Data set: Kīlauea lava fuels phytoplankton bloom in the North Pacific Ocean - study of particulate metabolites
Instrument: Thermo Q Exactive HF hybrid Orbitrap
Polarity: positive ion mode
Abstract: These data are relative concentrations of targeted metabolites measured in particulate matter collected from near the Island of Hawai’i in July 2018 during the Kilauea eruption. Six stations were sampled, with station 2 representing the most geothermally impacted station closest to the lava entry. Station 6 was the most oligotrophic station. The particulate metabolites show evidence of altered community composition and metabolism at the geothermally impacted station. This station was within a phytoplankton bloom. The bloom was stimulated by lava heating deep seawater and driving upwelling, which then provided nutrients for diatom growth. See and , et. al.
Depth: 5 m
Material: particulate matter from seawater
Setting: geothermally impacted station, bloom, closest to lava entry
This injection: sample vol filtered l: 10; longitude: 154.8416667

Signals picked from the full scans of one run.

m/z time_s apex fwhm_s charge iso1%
164.1262 142 7.4e5 3 - -
222.5919 142 7.5e4 8 - -
173.9596 142 5.0e4 34 - -
214.0638 142 4.9e4 23 - -
97.0401 142 3.8e4 71 - -
146.0934 143 2.0e5 4 - -
200.9911 143 5.0e4 6 - -
227.2006 143 4.1e4 79 - -
119.0716 143 4.0e4 2 - -
117.0671 143 4.0e4 3 - -
124.0414 143 3.8e5 5 - -
223.0965 143 1.6e5 173 - -
99.0141 143 7.7e4 3 - -
204.9668 143 7.6e4 139 - -
186.9809 143 7.3e4 148 - -
171.1015 143 7.2e4 13 - -
177.1324 143 4.2e4 4 - -
96.9614 143 4.0e4 98 - -
111.5222 143 4.7e4 12 - -
94.5461 144 1.7e5 10 - -
197.0969 144 1.1e5 4 - -
151.0914 144 1.1e5 4 - -
160.1332 144 1.0e5 3 - -
142.1228 144 7.6e4 3 - -
100.0332 144 4.3e4 89 - -
213.2830 144 4.2e4 11 - -
172.9957 144 3.9e4 4 - -
103.0322 144 4.2e4 24 - -
179.0863 144 4.0e4 2 - -
214.9005 144 4.0e4 18 - -
114.9673 145 6.1e4 181 - -
160.1696 145 4.6e4 3 - -
113.0170 146 4.1e4 26 - -
131.9743 146 8.8e5 190 - -
99.0141 146 8.7e4 2 - -
141.9835 147 8.8e4 4 - -
190.0723 148 2.1e5 4 - -
99.0141 148 9.5e4 4 - -
265.1546 148 5.0e4 4 - -
222.5934 149 4.4e4 2 - -
213.2830 149 4.0e4 5 - -
214.9004 149 3.8e4 5 - -
124.0413 150 3.7e5 5 - -
111.9687 150 1.7e5 212 - -
97.0081 150 5.7e4 137 - -
171.1014 150 7.0e4 3 - -
180.5745 151 3.8e4 10 - -
214.1152 151 4.4e4 14 - -
141.9834 152 7.8e4 5 - -
271.9164 152 3.7e4 123 - -
124.0416 152 3.2e5 2 - -
94.5461 152 1.4e5 8 - -
97.5148 153 9.4e4 150 - -
124.0413 154 3.4e5 6 1 6
184.9856 155 1.8e5 185 - -
99.0141 155 8.9e4 2 - -
141.9834 155 7.1e4 3 - -
245.1860 156 8.8e4 4 - -
111.5221 156 4.6e4 4 - -
200.9911 156 4.6e4 8 - -
216.0961 157 1.3e5 24 - -
141.9835 157 7.9e4 3 - -
256.0444 157 3.8e4 5 - -
200.9906 157 3.9e4 3 - -
94.5464 158 1.3e5 13 - -
295.1653 158 4.4e4 4 - -
114.9644 158 7.0e4 128 - -
206.0673 159 1.4e5 3 - -
216.0941 160 1.4e5 36 - -
213.2832 160 4.4e4 6 - -
214.9004 160 4.2e4 6 - -
229.0723 160 5.6e4 177 - -
324.1918 160 5.3e4 4 - -
108.5179 160 4.2e4 13 - -
124.0413 161 3.1e5 10 - -
214.1152 161 4.8e4 4 - -
148.0185 162 4.6e5 288 - -
111.5220 162 3.9e4 7 - -
94.5461 164 1.5e5 11 - -
99.0141 164 9.9e4 10 - -
200.9912 164 4.1e4 8 - -
111.5221 165 4.3e4 4 - -
141.9836 165 8.2e4 8 - -
245.1587 165 6.6e4 4 - -
99.5316 166 3.9e5 206 - -
416.2855 167 7.7e4 5 - -
393.2095 168 1.1e5 4 1 17
371.2277 168 1.6e5 5 1 21
141.9834 168 7.5e4 2 - -
124.0413 169 3.1e5 7 - -
141.9834 170 7.7e4 2 - -
99.0141 170 9.5e4 5 - -
160.0228 170 8.4e4 101 - -
184.5399 170 6.0e4 24 - -
173.9596 170 3.9e4 29 - -
222.5915 171 5.6e4 16 - -
180.5745 171 3.9e4 4 - -
214.1153 171 5.4e4 7 - -
339.0686 171 2.1e5 251 - -
94.5466 171 1.2e5 8 - -
213.2831 171 5.8e4 7 - -
214.9005 171 5.7e4 10 - -
259.1475 172 4.0e5 150 - -
216.0962 172 1.7e5 34 - -
141.9835 172 9.3e4 3 - -
99.0141 172 8.4e4 1 - -
148.5224 172 4.2e4 70 - -
222.5929 173 4.9e4 3 - -
111.5221 173 4.8e4 5 - -
200.9911 173 4.2e4 2 - -
223.0635 173 3.8e4 95 - -
273.1268 174 5.6e4 185 - -
111.5219 174 4.2e4 1 - -
99.5127 174 2.2e5 152 - -
99.0141 174 9.6e4 2 - -
169.1223 174 9.0e4 13 - -
177.1324 175 1.1e5 4 - -
402.2335 175 1.1e5 4 - -
200.9906 175 4.1e4 3 - -
146.0934 175 1.4e5 4 - -
171.1015 175 6.5e4 24 - -
214.1152 175 5.3e4 12 - -
185.1172 175 5.0e4 39 - -
115.9644 176 2.1e5 172 - -
157.0860 176 8.6e4 16 - -
102.0134 177 1.7e5 239 - -
141.9835 177 8.1e4 5 - -
111.5222 177 5.0e4 6 - -
116.0022 177 3.5e5 319 - -
139.9822 178 8.8e4 220 - -
180.5747 178 4.7e4 6 - -
185.1148 178 8.7e4 6 - -
171.1015 178 7.1e4 39 - -
213.2831 178 5.3e4 7 - -
298.0420 178 3.9e4 66 - -
124.0413 179 2.9e5 25 - -
99.0141 179 9.6e4 5 - -
94.5460 179 1.3e5 16 - -
98.9846 179 8.1e4 6 - -
141.9834 179 7.8e4 2 - -
163.1328 180 1.9e5 6 - -
245.0955 180 5.5e4 144 - -
181.0857 180 4.2e4 2 - -
122.0195 180 2.8e5 176 - -
150.0142 180 2.7e5 190 - -
226.1073 180 7.2e4 4 - -
316.0527 180 6.3e4 20 - -
190.0320 180 5.6e4 3 - -
200.9911 180 5.2e4 6 - -
180.5742 181 3.9e4 6 - -
99.0141 181 8.4e4 3 - -
197.0965 182 1.9e5 2 - -
151.0910 182 1.4e5 2 - -
141.9834 182 7.9e4 3 - -
214.0638 182 6.0e4 23 - -
157.0858 183 8.7e4 3 - -
219.0786 184 1.7e5 2 1 15
152.0976 184 7.9e4 4 - -
228.0688 184 4.8e5 259 - -
198.1032 184 9.7e4 5 - -
179.0863 184 6.4e4 4 - -
151.0914 185 7.2e5 4 1 8
197.0969 185 7.4e5 4 1 11
275.0640 185 6.3e4 4 - -
241.1484 185 5.5e4 4 - -
150.5602 185 4.6e4 4 - -
219.0787 185 1.8e5 3 - -
218.0725 186 3.2e5 4 - -
178.0800 186 1.2e5 4 - -
158.5489 186 5.0e4 5 - -
149.0789 186 7.8e4 4 - -
111.5221 186 3.9e4 7 - -
195.0844 186 6.1e4 4 - -
141.9834 187 7.1e4 3 - -
200.9723 188 1.5e5 211 - -
141.9834 188 7.1e4 2 - -
111.5220 188 4.0e4 2 - -
214.0638 189 4.2e4 1 - -
200.9911 190 4.3e4 5 - -
141.9835 190 6.5e4 2 - -
157.0859 191 8.8e4 8 - -
439.1015 192 2.2e5 5 1 19
111.5221 193 4.3e4 4 - -
141.9834 194 7.6e4 4 - -
263.9259 194 4.4e4 126 - -
185.1159 194 4.2e4 5 - -
157.0859 194 7.5e4 2 - -
141.9835 195 8.9e4 9 - -
200.9911 195 4.6e4 6 - -
216.0946 195 1.3e5 7 - -
111.0206 196 5.6e5 67 - -
111.5221 196 4.8e4 3 - -
156.9907 196 2.1e5 135 - -
157.0856 196 7.5e4 2 - -
222.5928 196 4.2e4 5 - -
157.0858 197 7.8e4 2 - -
180.5745 197 4.2e4 22 - -
275.8888 197 6.4e4 36 - -
214.0638 197 4.3e4 14 - -
214.1152 198 5.3e4 7 - -
222.5906 198 4.9e4 10 - -
103.0506 199 4.3e4 15 - -
111.5219 199 4.7e4 3 - -
112.9671 200 6.9e4 211 - -
200.9911 200 4.2e4 6 - -
94.5471 201 7.0e4 4 - -
216.0959 202 1.3e5 8 - -
157.0859 202 8.2e4 4 - -
213.2829 202 5.0e4 26 - -
214.9005 202 4.4e4 14 - -
179.0702 203 4.2e4 8 - -
111.5221 204 4.3e4 4 - -
214.1151 204 4.8e4 3 - -
222.5911 204 4.7e4 13 - -
141.9834 205 7.9e4 12 - -
157.0859 206 7.9e4 3 - -
185.1172 206 4.4e4 18 - -
111.5218 206 4.1e4 3 - -
433.5310 206 4.1e4 35 - -
94.5460 207 1.2e5 4 - -
99.0141 207 9.8e4 13 - -
812.1397 207 3.8e4 51 - -
157.0856 208 7.0e4 2 - -
111.5221 209 4.7e4 3 - -
324.1918 209 4.6e4 4 - -
135.0475 210 1.1e5 1 - -
111.5220 211 4.5e4 2 - -
157.0858 211 7.5e4 3 - -
214.1152 211 4.6e4 10 - -
99.0141 213 8.5e4 4 - -
216.0963 214 1.3e5 23 - -
433.0295 214 1.3e5 50 - -
418.5525 214 5.4e4 5 - -
273.1672 214 5.0e4 8 - -
251.1853 214 4.4e4 9 - -
163.0389 215 1.0e5 5 - -
94.5459 215 1.3e5 3 - -
157.0859 216 8.1e4 6 - -
254.0699 217 4.1e4 6 - -
94.5463 217 1.4e5 6 - -
111.5221 217 5.8e4 7 - -
185.1172 218 4.5e4 11 - -
415.2539 218 1.2e5 4 1 21
460.3119 218 5.8e4 4 - -
171.1015 218 5.1e4 5 - -
437.2359 219 7.7e4 4 - -
99.0140 219 6.6e4 2 - -
111.5218 220 4.5e4 4 - -
241.1044 221 3.9e4 3 - -
172.9960 221 3.8e4 9 - -
214.1152 221 4.3e4 11 - -
247.1380 222 4.3e4 4 - -
99.0141 222 7.1e4 6 - -
200.9912 222 5.4e4 21 - -
111.5219 223 5.0e4 3 - -
111.0206 223 5.6e5 20 - -
157.0859 223 7.9e4 5 - -
446.2598 223 1.3e5 3 1 23
214.0638 224 4.2e4 22 - -
239.0890 225 2.5e5 4 1 11
173.0808 225 1.9e5 3 - -
217.1070 225 8.5e5 3 1 11
234.1336 225 2.1e5 3 - -
262.1649 225 1.7e5 4 1 13
155.0702 225 7.2e4 6 - -
171.1015 225 5.5e4 10 - -
172.9959 225 3.8e4 7 - -
279.1702 226 4.3e4 4 - -
260.1858 226 5.2e4 3 - -
160.0304 227 8.6e4 142 - -
124.0413 227 2.4e5 12 - -
157.0859 227 6.0e4 2 - -
99.0141 227 7.8e4 11 - -
111.5221 228 5.9e4 5 - -
526.8091 228 4.7e4 4 - -
460.2388 230 4.3e4 3 - -
185.1172 230 4.3e4 10 - -
157.0858 230 6.5e4 3 - -
111.0205 231 6.0e5 12 - -
111.5221 231 5.8e4 5 - -
171.1014 231 4.9e4 4 - -
94.5462 232 1.3e5 7 - -
157.0859 232 6.0e4 5 - -
94.5461 233 1.5e5 5 - -
151.0914 233 6.9e4 3 - -
173.1172 233 4.8e4 9 - -
231.1227 233 4.3e4 3 - -
241.0681 233 3.9e4 3 - -
98.9846 234 2.3e5 4 - -
236.1128 234 1.4e5 4 - -
173.1366 234 6.9e4 7 - -
155.0467 234 6.4e4 4 - -
183.0781 234 5.7e5 4 1 6
159.0652 234 8.9e4 3 - -
119.0858 234 6.0e4 25 - -
730.2428 235 5.6e4 3 1 46
172.1331 235 6.4e5 8 - -
217.1910 235 1.3e5 8 - -
155.1066 235 1.2e5 11 - -
157.1699 235 4.7e4 6 - -
135.0805 236 7.0e4 4 - -
142.1227 236 4.4e5 3 1 8
233.1860 236 4.2e5 3 1 13
109.1015 236 3.1e5 9 1 9
124.1122 236 2.2e5 3 1 12
153.0910 236 1.6e5 6 - -
107.0859 236 9.4e4 5 - -
146.0601 236 9.1e4 4 - -
171.1014 236 6.3e4 2 - -
152.0165 236 4.0e4 8 - -
188.1281 236 8.1e5 3 1 9
210.1100 236 2.6e5 3 - -
125.0963 236 1.7e5 4 - -
152.1069 236 6.4e4 3 - -
185.1171 237 3.7e4 5 - -
157.0859 237 5.5e4 3 - -
111.5221 237 5.8e4 6 - -
292.0266 237 5.7e4 3 - -
227.1481 238 4.8e5 5 1 15
120.0238 239 7.4e5 9 1 2
148.1059 239 1.4e5 5 - -
130.1592 239 1.8e5 6 - -
171.1015 239 5.1e4 17 - -
111.5380 242 4.2e4 19 - -
111.0206 242 5.7e5 6 - -
99.0141 243 6.6e4 11 - -
94.5461 243 1.5e5 5 - -
212.1183 243 3.9e4 5 - -
176.9916 244 5.4e4 221 - -
111.5221 244 6.1e4 5 - -
157.0859 245 5.7e4 6 - -
279.1704 245 4.8e4 3 - -
172.9962 245 4.0e4 13 - -
111.5378 247 3.9e4 4 - -
213.2830 247 3.8e4 9 - -
260.1281 247 7.6e4 3 - -
214.0638 247 4.1e4 22 - -
157.0858 248 5.2e4 2 - -
199.0935 248 6.2e4 4 - -
184.0640 248 4.4e4 3 - -
182.0669 249 1.7e5 3 - -
216.0957 249 1.1e5 20 - -
459.2800 249 1.0e5 3 1 26
99.0141 249 6.0e4 3 - -
123.0456 249 3.8e4 5 - -
94.5460 249 1.4e5 7 - -
481.2620 249 7.2e4 2 - -
504.3381 249 5.2e4 3 - -
366.6329 249 4.5e4 5 - -
148.1120 249 6.1e4 29 - -
279.1702 249 4.8e4 4 - -
111.5221 250 5.2e4 7 - -
111.0205 251 5.6e5 2 - -
732.2584 251 5.5e4 6 - -
340.0719 251 4.2e4 63 - -
172.9962 252 4.4e4 9 - -
196.5497 252 3.9e4 13 - -
130.0080 252 6.1e5 418 - -
98.0969 252 5.0e4 33 - -
111.5379 252 4.6e4 6 - -
161.0056 252 4.1e4 170 - -
315.0953 252 4.0e4 20 - -
195.0877 253 1.4e5 407 - -
111.5219 253 8.0e4 2 - -
127.9668 253 5.3e4 59 - -
208.1332 253 5.3e4 58 - -
111.0205 253 6.3e5 3 - -
144.9675 253 2.1e5 4 - -
222.5898 253 1.3e5 4 - -
146.9654 253 9.5e4 3 - -
336.6766 253 8.4e4 3 2 56
200.9912 253 6.9e4 35 - -
144.8198 253 5.8e4 3 - -
123.0454 253 5.6e4 3 - -
119.0857 253 4.9e4 15 - -
100.0332 253 3.8e4 18 - -
99.9878 253 3.7e4 7 - -
94.5461 253 1.5e5 5 - -
122.9697 253 1.3e5 3 - -
131.9618 253 1.2e5 3 - -
144.9595 253 5.5e4 2 - -
133.9600 253 4.9e4 3 - -
190.9793 253 4.4e4 38 - -
266.8841 253 4.3e4 4 - -
214.1153 253 4.3e4 17 - -
180.5744 253 4.2e4 15 - -
92.0374 253 3.9e4 11 - -
140.9512 253 3.8e4 38 - -
490.2859 254 1.6e5 3 - -
233.9148 254 8.5e4 3 - -
145.0031 254 5.1e4 2 - -
172.1525 254 4.6e4 25 - -
169.0170 254 4.2e4 30 - -
91.0280 254 1.0e5 166 - -
113.1076 254 6.5e4 190 - -
235.9129 254 5.8e4 3 - -
173.9594 254 5.2e4 52 - -
124.9678 254 4.1e4 3 - -
277.0981 254 3.9e4 13 - -
111.5411 254 2.5e5 43 - -
